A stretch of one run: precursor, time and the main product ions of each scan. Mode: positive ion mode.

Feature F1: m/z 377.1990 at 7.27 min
91.063  1.00
131.089  0.53
203.103  0.49
209.168  0.43
219.123  0.51
223.076  0.45
261.187  0.44
317.168  0.44
317.216  0.52
322.144  0.77

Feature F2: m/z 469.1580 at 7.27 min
107.077  0.08
149.026  0.13
189.058  0.14
213.160  0.13
229.070  1.00
230.071  0.09
230.085  0.10
297.038  0.18
353.137  0.07
409.231  0.08

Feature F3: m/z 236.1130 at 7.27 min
109.111  0.03
155.076  0.02
195.105  0.02
207.107  0.03
208.114  0.08
220.112  0.08
220.122  0.02
221.121  1.00
222.125  0.09
222.140  0.05

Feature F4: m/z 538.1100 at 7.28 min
149.025  0.03
171.012  0.04
207.064  0.09
229.043  0.07
229.055  0.19
265.114  0.05
395.077  0.09
407.077  0.05
466.112  1.00
467.120  0.10

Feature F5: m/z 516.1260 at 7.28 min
149.024  0.73
149.035  0.19
189.058  0.12
207.064  1.00
297.041  0.66
297.057  0.18
347.206  0.09
355.076  0.68
355.088  0.53
356.083  0.20

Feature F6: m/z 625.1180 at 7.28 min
114.096  1.00
207.068  0.86
229.066  0.81
229.141  0.53
387.185  0.63
397.317  0.89
425.340  0.56
453.107  0.66
608.460  0.59
608.483  0.62

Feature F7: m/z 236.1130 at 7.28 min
105.064  0.03
163.058  0.03
191.076  0.03
207.123  0.04
208.113  0.12
209.119  0.03
220.110  0.06
221.122  1.00
222.126  0.13
234.124  0.05

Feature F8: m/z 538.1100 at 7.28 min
207.068  0.14
229.046  0.15
229.058  0.11
265.104  0.05
395.067  0.03
395.081  0.10
407.074  0.09
450.122  0.03
466.110  1.00
467.110  0.16

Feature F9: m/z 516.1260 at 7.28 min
83.059  0.05
144.071  0.06
149.023  0.63
189.056  0.07
207.064  0.53
208.064  0.07
297.041  0.56
298.043  0.05
355.081  1.00
356.079  0.09

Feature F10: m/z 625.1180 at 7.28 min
207.066  0.50
215.118  0.42
263.106  0.45
265.118  0.57
349.160  0.61
395.127  0.48
450.666  0.49
453.127  0.45
478.259  0.43
608.479  1.00

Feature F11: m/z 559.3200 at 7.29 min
237.184  0.20
308.256  0.27
336.249  0.40
354.266  0.58
407.324  0.17
407.340  0.16
435.323  0.16
453.335  1.00
454.340  0.27
542.236  0.13

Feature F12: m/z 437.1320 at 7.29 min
197.038  0.85
205.079  1.00
207.126  0.93
231.130  0.80
254.210  0.71
254.244  0.89
321.105  0.86
391.210  0.83
420.206  0.87
420.227  0.70

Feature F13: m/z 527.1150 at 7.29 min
149.023  0.32
207.065  0.57
207.072  0.46
245.042  1.00
265.104  0.40
265.118  0.39
333.259  0.42
339.235  0.39
368.235  0.39
507.661  0.45

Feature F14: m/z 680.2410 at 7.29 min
157.048  0.30
207.066  0.33
207.075  0.25
265.097  0.17
265.110  0.36
265.121  0.18
413.124  1.00
414.131  0.21
645.212  0.28
663.226  0.16

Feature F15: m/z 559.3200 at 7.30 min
118.088  0.22
237.185  0.18
336.259  0.56
354.260  0.42
354.274  0.31
407.320  0.19
407.337  0.16
453.334  1.00
453.361  0.16
454.344  0.36

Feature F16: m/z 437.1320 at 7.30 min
129.019  0.19
197.044  0.16
230.086  0.16
254.140  0.34
254.212  1.00
255.221  0.30
321.107  0.17
396.157  0.19
420.203  0.25
420.295  0.18

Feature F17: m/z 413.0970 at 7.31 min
149.024  0.73
149.034  0.33
176.152  0.12
189.057  0.65
207.064  0.23
297.042  1.00
298.038  0.17
355.076  0.15
355.094  0.22
395.227  0.18

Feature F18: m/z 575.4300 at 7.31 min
207.068  1.00
243.140  0.37
265.115  0.66
293.704  0.27
295.128  0.26
321.182  0.31
355.096  0.36
427.221  0.32
477.111  0.28
533.263  0.31

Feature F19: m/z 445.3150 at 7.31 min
79.053  0.46
221.171  0.44
222.148  1.00
240.235  0.62
240.244  0.37
263.101  0.56
282.231  0.66
322.101  0.36
363.264  0.50
405.118  0.39

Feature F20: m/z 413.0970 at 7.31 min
149.022  0.60
149.068  0.11
189.058  0.37
207.068  0.21
215.047  0.13
297.042  1.00
298.040  0.18
313.148  0.11
355.076  0.21
355.092  0.27

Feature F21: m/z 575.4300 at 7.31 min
93.073  0.89
133.088  0.97
223.124  0.70
227.182  0.75
345.688  0.86
413.146  0.83
471.145  1.00
471.171  0.64
478.813  0.75
518.135  0.66

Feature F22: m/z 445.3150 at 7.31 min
151.116  0.67
266.240  0.78
268.031  0.83
269.241  0.75
297.161  0.48
336.257  0.72
363.273  0.96
405.128  0.52
405.195  1.00
445.311  0.88

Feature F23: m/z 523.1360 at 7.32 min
207.066  0.67
207.074  0.51
229.047  0.85
247.056  0.44
255.088  0.93
265.108  0.39
349.098  0.36
403.095  1.00
403.109  0.77
404.114  0.37

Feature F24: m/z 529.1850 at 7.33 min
149.022  0.84
149.029  0.28
161.066  0.09
189.052  0.11
203.134  0.07
207.066  1.00
265.114  0.34
279.126  0.09
355.088  0.09
430.261  0.08

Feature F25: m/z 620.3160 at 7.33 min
167.095  0.65
207.065  0.87
259.066  0.64
291.168  0.99
298.091  0.64
337.179  1.00
385.146  0.77
428.940  0.58
538.130  0.77
545.282  0.54

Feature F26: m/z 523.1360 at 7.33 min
149.026  0.31
207.063  0.29
207.072  0.46
229.048  0.52
247.063  0.55
255.083  0.55
265.109  0.52
403.096  0.49
403.110  1.00
404.104  0.33

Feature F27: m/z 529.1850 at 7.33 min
149.024  1.00
207.062  0.48
207.072  0.77
207.082  0.14
208.066  0.08
208.079  0.11
265.096  0.14
265.112  0.22
265.122  0.12
374.096  0.09

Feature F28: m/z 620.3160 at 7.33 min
144.111  0.60
180.086  0.64
207.061  0.68
221.097  0.66
229.052  0.81
333.773  1.00
349.172  0.61
539.128  0.67
544.093  0.64
547.262  0.71

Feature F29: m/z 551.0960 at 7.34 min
149.023  0.08
179.028  0.20
179.037  0.18
207.067  0.29
229.048  1.00
230.050  0.07
385.089  0.08
413.124  0.09
435.110  0.07
511.158  0.20

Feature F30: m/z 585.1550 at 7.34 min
149.020  0.37
195.152  0.33
207.071  0.44
207.078  0.56
265.106  0.58
363.099  0.29
386.167  0.30
421.817  0.30
439.130  0.44
544.152  1.00

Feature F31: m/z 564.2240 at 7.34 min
149.025  0.81
150.025  0.09
207.066  0.90
208.071  0.05
265.108  1.00
266.116  0.13
323.147  0.06
323.161  0.05
373.194  0.06
400.805  0.06

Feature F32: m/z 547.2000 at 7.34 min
149.023  0.69
157.054  0.19
207.063  1.00
207.075  0.27
208.066  0.22
265.108  0.87
355.097  0.18
364.117  0.36
414.120  0.20
475.094  0.19

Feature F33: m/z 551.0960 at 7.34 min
149.028  0.12
171.006  0.09
179.033  0.50
207.066  0.37
229.046  1.00
229.056  0.29
230.050  0.09
413.129  0.11
511.150  0.06
511.181  0.04

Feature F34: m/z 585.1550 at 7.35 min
207.071  0.67
220.127  0.44
273.090  0.60
323.153  0.44
411.872  0.73
494.266  0.53
543.152  0.62
544.138  1.00
544.156  0.46
545.158  0.96

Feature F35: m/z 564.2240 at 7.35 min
117.091  0.04
149.023  0.40
150.025  0.06
207.066  0.71
208.070  0.07
265.108  1.00
266.118  0.06
297.130  0.05
323.150  0.08
465.237  0.04

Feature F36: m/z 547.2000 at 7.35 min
149.025  1.00
157.050  0.40
207.065  0.91
207.081  0.30
208.071  0.30
265.106  0.68
364.119  0.38
414.131  0.75
475.103  0.54
476.102  0.55

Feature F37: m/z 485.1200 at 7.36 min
149.025  0.27
189.053  0.25
207.063  0.11
221.044  0.09
297.039  0.45
298.040  0.07
355.081  1.00
356.084  0.15
413.117  0.07
414.120  0.03

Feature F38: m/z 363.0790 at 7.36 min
99.006  0.02
121.029  0.08
149.024  1.00
150.022  0.05
189.054  0.19
190.063  0.03
207.060  0.07
207.069  0.21
208.075  0.03
219.073  0.03

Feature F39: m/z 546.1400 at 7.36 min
149.022  0.24
157.049  0.21
207.066  1.00
265.110  0.07
305.062  0.07
355.082  0.25
363.107  0.28
364.118  0.08
413.121  0.15
475.103  0.18

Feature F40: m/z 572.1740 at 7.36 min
207.072  0.33
229.053  0.16
265.103  0.19
353.001  0.37
385.086  0.21
411.034  0.16
417.055  0.17
469.090  1.00
512.156  0.17
563.324  0.21

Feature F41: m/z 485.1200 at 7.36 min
149.025  0.26
189.055  0.20
207.067  0.06
221.045  0.10
265.112  0.05
297.042  0.41
298.043  0.06
355.082  1.00
356.084  0.16
413.122  0.09

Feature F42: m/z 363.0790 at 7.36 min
149.025  1.00
167.995  0.02
175.113  0.03
189.056  0.22
207.066  0.31
208.077  0.03
291.091  0.02
346.223  0.02

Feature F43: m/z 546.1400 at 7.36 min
149.025  0.25
157.043  0.07
157.051  0.18
207.068  1.00
305.070  0.13
355.081  0.21
363.111  0.27
413.123  0.15
414.121  0.08
475.101  0.18

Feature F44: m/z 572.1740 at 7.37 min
265.107  0.18
268.221  0.23
291.130  0.19
352.990  0.22
353.005  0.37
411.029  0.21
411.045  0.58
417.067  0.31
469.077  1.00
527.125  0.20

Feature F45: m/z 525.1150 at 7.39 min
207.064  0.04
229.049  0.03
265.107  0.22
266.106  0.04
266.116  0.02
279.092  0.02
335.024  0.03
395.089  0.02
453.116  1.00
454.123  0.13

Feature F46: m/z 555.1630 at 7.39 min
149.018  0.19
149.028  0.36
205.088  0.20
207.067  0.40
229.052  0.65
265.100  0.23
265.113  0.24
283.136  0.19
406.842  0.18
435.124  1.00

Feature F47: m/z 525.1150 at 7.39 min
189.054  0.02
207.067  0.04
227.055  0.03
229.050  0.06
265.106  0.11
265.138  0.04
395.074  0.04
453.116  1.00
454.120  0.27
467.094  0.02

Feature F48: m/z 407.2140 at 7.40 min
100.111  0.20
114.095  1.00
153.064  0.30
159.114  0.19
166.129  0.20
243.096  0.19
349.221  0.27
367.172  0.23
367.186  0.20
389.266  0.27

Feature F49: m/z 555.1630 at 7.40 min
229.045  0.44
229.065  0.68
264.132  0.21
265.109  0.51
291.089  0.18
297.101  0.18
345.064  0.20
355.117  0.29
435.125  1.00
436.134  0.28

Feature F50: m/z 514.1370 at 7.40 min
149.024  0.33
194.114  0.17
207.065  1.00
265.111  0.20
299.149  0.13
309.068  0.14
319.274  0.13
348.179  0.13
367.108  0.37
367.125  0.75

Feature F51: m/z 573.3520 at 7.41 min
336.249  0.16
336.262  0.19
350.275  0.48
368.278  0.24
369.282  0.14
411.045  0.15
467.348  1.00
468.360  0.16
469.081  0.21
513.353  0.15

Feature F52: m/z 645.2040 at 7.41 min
149.025  0.50
157.051  1.00
189.055  0.21
207.068  0.36
265.109  0.31
355.073  0.26
355.086  0.30
413.127  0.57
414.140  0.26
471.172  0.24

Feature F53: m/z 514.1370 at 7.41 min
149.023  0.67
207.067  0.63
267.114  0.19
309.073  0.64
367.112  1.00
396.092  0.19
452.367  0.18
455.212  0.26
456.116  0.25
487.255  0.25

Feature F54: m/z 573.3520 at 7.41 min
336.254  0.24
337.256  0.12
352.999  0.14
354.262  0.18
411.035  0.30
414.306  0.16
421.354  0.13
467.350  1.00
469.082  0.75
533.141  0.12

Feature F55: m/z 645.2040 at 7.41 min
157.051  1.00
207.065  0.90
247.098  0.51
265.115  0.35
355.087  0.43
413.125  0.95
414.137  0.26
439.099  0.60
587.197  0.32
627.202  0.31

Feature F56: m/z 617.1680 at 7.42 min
207.060  0.12
215.090  0.13
255.089  0.23
265.109  0.27
277.068  0.11
403.103  1.00
404.100  0.15
421.156  0.32
453.126  0.12
599.248  0.11

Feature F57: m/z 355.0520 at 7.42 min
103.021  0.04
121.034  0.06
144.107  0.05
149.026  0.40
174.137  0.04
245.110  0.05
249.094  0.06
291.206  0.08
297.040  1.00
298.042  0.06

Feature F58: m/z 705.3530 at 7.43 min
207.077  0.69
292.201  0.73
352.147  0.75
432.719  0.98
438.295  0.91
488.662  0.85
534.980  0.84
590.173  0.65
607.895  1.00
670.180  0.75

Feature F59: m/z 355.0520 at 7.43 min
121.027  0.26
149.018  0.39
149.025  0.65
151.080  0.19
160.011  0.14
228.074  0.38
254.876  0.22
297.040  1.00
297.051  0.41
298.038  0.44

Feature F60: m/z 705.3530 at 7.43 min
113.062  0.54
207.068  0.58
266.125  0.72
306.203  0.52
355.085  1.00
411.132  0.73
565.527  0.81
566.244  0.54
566.701  0.66
603.293  0.78

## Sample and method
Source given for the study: cover crops
Preparation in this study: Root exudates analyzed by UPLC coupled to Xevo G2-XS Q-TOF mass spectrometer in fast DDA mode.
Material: root exudate
Data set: CoverCrop RootExudates LCMS/MS DDA
Accession: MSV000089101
